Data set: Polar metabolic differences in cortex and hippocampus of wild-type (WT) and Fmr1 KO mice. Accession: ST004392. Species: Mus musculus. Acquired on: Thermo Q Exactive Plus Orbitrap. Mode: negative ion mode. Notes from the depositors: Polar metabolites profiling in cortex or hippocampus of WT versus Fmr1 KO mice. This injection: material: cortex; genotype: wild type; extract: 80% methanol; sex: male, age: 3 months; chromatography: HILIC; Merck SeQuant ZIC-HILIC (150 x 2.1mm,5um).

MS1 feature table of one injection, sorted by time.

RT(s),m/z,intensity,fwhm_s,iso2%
634,272.061,6.7e4,13,-
634,402.080,5.5e4,16,-
634,657.095,3.9e4,14,-
635,136.051,1.4e5,7,-
635,113.034,6.6e4,44,-
635,332.031,5.5e4,19,-
635,125.034,4.6e4,7,-
635,99.019,4.5e4,6,-
635,242.015,3.9e4,14,-
635,146.035,3.9e4,7,-
635,135.055,3.8e4,9,-
636,340.940,4.0e4,17,-
637,243.062,8.7e4,18,-
637,416.966,8.3e4,21,-
637,501.042,8.0e4,14,-
637,549.098,6.7e4,13,-
637,538.998,4.6e4,17,-
638,216.928,6.3e4,31,-
638,187.062,5.6e4,7,-
638,152.926,3.6e4,9,-
639,318.989,6.9e4,19,-
640,457.051,1.4e5,10,-
640,304.079,1.2e5,17,-
640,281.004,7.7e4,23,-
640,118.997,5.1e4,19,-
640,338.066,4.7e4,16,-
640,190.035,4.6e4,16,-
640,398.955,6.5e4,22,-
640,566.106,4.7e4,20,-
641,209.030,1.7e5,26,-
641,214.996,5.5e4,17,-
641,472.964,4.3e4,17,-
641,414.977,3.7e4,18,-
642,352.969,1.4e5,18,-
642,341.109,4.3e4,22,-
643,273.038,2.5e5,19,-
643,337.000,1.7e5,16,-
643,613.035,1.4e5,15,7
643,518.085,1.1e5,19,-
643,234.913,7.7e4,25,-
643,567.068,6.1e4,19,-
643,520.987,4.7e4,13,-
643,707.017,4.2e4,12,-
643,427.005,2.4e5,16,-
643,450.982,4.3e4,16,-
644,374.986,1.3e5,18,-
644,871.176,5.0e4,15,-
644,118.950,4.6e4,46,-
646,165.040,2.2e5,25,-
646,965.158,5.8e4,12,-
646,313.004,4.9e4,19,-
646,149.008,4.5e4,19,-
646,306.568,3.9e4,20,-
647,187.024,1.2e5,28,-
647,143.034,6.7e4,20,-
647,333.029,6.2e4,9,-
647,245.951,4.0e4,6,-
647,352.020,3.9e4,23,-
649,131.035,1.7e5,9,-
649,669.060,9.9e4,23,-
649,505.062,7.3e4,16,-
649,731.101,4.3e4,22,-
649,667.065,2.1e5,23,-
650,633.128,3.5e5,21,9
650,121.028,2.9e5,16,-
650,156.935,2.0e5,17,-
650,306.067,1.9e5,18,-
650,172.062,6.7e4,10,-
650,655.110,4.1e4,23,-
650,304.061,7.5e4,19,-
651,148.963,2.8e5,16,-
651,322.930,2.4e5,15,-
651,272.089,1.3e5,20,-
651,324.919,9.1e4,28,-
651,338.005,7.6e4,26,-
651,474.059,7.3e4,16,-
651,709.121,5.9e4,25,-
651,99.044,5.4e4,23,-
651,338.049,4.6e4,22,-
651,246.062,4.3e4,13,-
651,246.941,4.1e4,13,-
651,135.044,3.9e4,45,-
651,211.001,3.9e4,25,-
652,334.958,3.5e5,15,-
652,614.144,2.4e5,19,-
652,668.066,8.7e4,22,-
652,611.186,5.6e4,16,-
653,168.981,1.1e5,16,-
653,649.099,5.7e4,19,-
654,589.079,9.1e4,16,-
654,259.013,8.0e4,22,-
654,293.534,6.9e4,16,-
654,308.978,6.1e4,23,-
654,687.107,5.3e4,18,-
654,420.092,4.4e4,16,-
655,325.071,1.4e5,15,-
655,329.028,5.6e4,15,-
656,302.065,5.0e4,16,-
656,136.948,4.1e4,42,-
656,443.000,3.8e4,9,-
